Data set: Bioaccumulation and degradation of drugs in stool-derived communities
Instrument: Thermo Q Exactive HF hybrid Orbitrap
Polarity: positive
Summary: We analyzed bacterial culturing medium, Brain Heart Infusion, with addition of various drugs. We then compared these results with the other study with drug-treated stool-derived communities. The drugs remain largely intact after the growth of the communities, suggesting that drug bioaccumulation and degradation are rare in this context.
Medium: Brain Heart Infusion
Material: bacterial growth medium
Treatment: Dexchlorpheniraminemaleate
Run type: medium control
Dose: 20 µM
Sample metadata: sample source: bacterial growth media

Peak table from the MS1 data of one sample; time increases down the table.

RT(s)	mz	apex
48	441.2709	1.0e6
48	70.0656	8.3e5
48	194.1037	7.1e5
48	171.1129	4.4e5
48	112.0759	4.3e5
48	425.2759	4.2e5
48	185.0969	4.5e6
48	110.0651	2.3e6
48	113.9639	1.8e6
48	437.1167	1.7e6
48	245.1495	1.6e6
48	211.1264	1.4e6
48	321.0694	1.3e6
48	423.1023	1.2e6
48	255.1340	9.7e5
48	234.1336	9.7e5
48	210.1125	9.3e5
48	493.2657	8.8e5
48	246.1335	5.8e5
48	140.9958	5.7e5
48	378.2012	5.2e5
48	455.2865	5.2e5
48	236.0527	5.1e5
48	230.1023	4.9e5
48	307.9786	4.1e5
48	287.1966	3.5e5
49	79.0349	1.1e6
49	129.0660	7.6e5
49	153.1022	5.3e5
49	138.5706	2.8e6
49	164.1363	8.8e5
49	396.2130	6.6e5
49	267.1319	4.7e5
50	180.9898	2.2e6
50	340.0592	1.1e6
50	224.0117	9.6e5
50	125.1075	5.4e5
50	152.1435	4.6e5
50	536.1067	4.4e5
50	287.0319	3.6e5
50	69.2812	4.6e6
50	98.5124	3.0e6
50	69.2824	2.9e6
50	203.0498	1.8e6
50	69.0340	1.5e6
50	277.0430	1.5e6
50	271.1654	1.5e6
50	113.0348	1.0e6
50	276.0506	7.8e5
50	69.5332	6.4e5
50	75.1003	4.8e5
50	294.0535	4.6e5
50	202.0426	4.4e5
50	69.0328	2.4e6
50	167.0739	2.2e6
50	276.4134	2.0e6
50	299.0323	1.8e6
50	273.8574	1.8e6
50	266.1654	1.4e6
50	181.9882	8.8e5
50	69.5321	8.6e5
50	278.4248	7.4e5
50	366.2001	6.6e5
50	337.1388	5.1e5
50	305.8993	5.0e5
50	241.1180	5.0e5
50	275.8398	4.9e5
50	142.1227	4.6e5
50	68.5350	3.5e5
51	344.2182	2.7e6
51	197.1108	2.6e6
51	116.1436	1.8e6
51	223.1806	6.1e5
51	69.0311	4.8e5
51	109.0226	4.4e5
51	480.1543	1.3e6
51	192.0689	1.1e6
51	152.0707	1.0e6
51	187.1077	8.6e5
51	300.1022	8.5e5
51	254.1498	7.7e5
51	277.0477	7.4e5
51	305.1132	6.3e5
51	239.1030	4.3e5
52	300.0927	3.9e6
52	285.0163	1.6e6
52	466.1402	1.4e6
52	328.0587	1.4e6
52	509.1809	1.3e6
52	141.0659	3.7e5
52	115.0868	1.8e6
52	252.1496	1.4e6
52	398.0214	1.1e6
52	280.0379	8.1e5
52	209.1284	8.0e5
52	74.5246	6.8e5
52	255.1700	6.3e5
52	113.1075	6.1e5
52	207.1243	4.6e5
52	326.0437	1.4e6
52	477.2439	1.2e6
52	266.0902	1.2e6
52	177.1386	9.8e5
52	74.5233	9.4e5
52	284.1008	5.8e5
52	112.0181	4.9e5
53	99.0556	2.8e6
53	170.0812	1.9e6
53	118.0653	1.7e6
53	268.1654	1.5e6
53	245.0955	1.4e6
53	172.0968	1.3e6
53	455.2614	8.0e5
53	481.1381	6.6e5
53	241.1701	4.9e5
53	262.1292	4.4e5
53	253.1162	3.4e5
53	136.0618	4.6e6
53	323.0802	2.2e6
53	275.0981	1.2e6
53	233.1033	1.2e6
53	141.1023	9.3e5
53	369.0854	6.7e5
53	127.0503	6.0e5
53	268.1179	4.9e5
53	167.0815	3.6e5
54	257.1645	1.5e6
54	524.1801	9.3e5
54	181.0972	5.4e5
54	243.1485	3.7e6
54	114.0552	3.2e6
54	275.1590	2.6e6
54	131.0816	2.0e6
54	491.2590	7.5e5
54	275.2152	4.1e6
54	183.0951	3.1e6
54	275.0430	2.8e6
54	470.2611	1.5e6
54	277.2114	1.4e6
54	97.9691	1.3e6
54	277.1561	9.9e5
54	105.0702	7.9e5
54	205.0471	6.6e5
54	469.2770	5.8e5
54	168.0770	5.0e5
54	249.1448	4.1e5
55	138.5708	4.0e6
55	275.1031	3.0e6
55	238.1339	1.7e6
55	379.1063	1.3e6
55	89.5071	8.2e5
55	277.1003	8.0e5
55	539.2397	7.6e5
55	245.0920	7.1e5
55	538.1958	6.8e5
55	362.0434	5.6e5
55	338.0796	2.6e6
55	201.9911	1.4e6
55	539.1795	1.1e6
55	342.0749	8.5e5
55	277.2152	8.4e5
55	266.0513	5.6e5
55	232.0805	5.5e5
55	92.0373	4.8e5
56	275.0505	2.9e6
56	282.1194	2.0e6
56	215.0698	1.3e6
56	139.5693	1.2e6
56	249.1347	9.5e5
56	103.1314	8.1e5
56	79.0091	3.7e5
56	275.2099	1.5e6
56	283.1086	8.6e5
56	199.0868	7.6e5
56	163.0867	7.5e5
56	177.1023	4.5e5
56	141.9834	3.7e5
57	204.0867	3.7e6
57	261.1270	3.6e6
57	210.1145	1.3e6
57	158.1176	1.1e6
57	263.1220	1.0e6
57	238.1185	1.0e6
57	328.1771	6.7e5
57	146.0813	6.1e5
57	485.2763	5.5e5
57	299.0325	4.8e5
57	337.0961	4.5e5
57	487.2583	4.5e5
57	79.0183	4.4e5
57	383.1014	4.2e5
57	98.0604	4.0e5
57	192.0879	7.2e5
57	168.0656	5.6e5
57	216.0769	4.3e5
57	198.1319	4.1e5
57	285.0168	7.0e5
57	164.0707	4.4e5
57	516.1642	4.3e5
57	481.1383	3.7e5
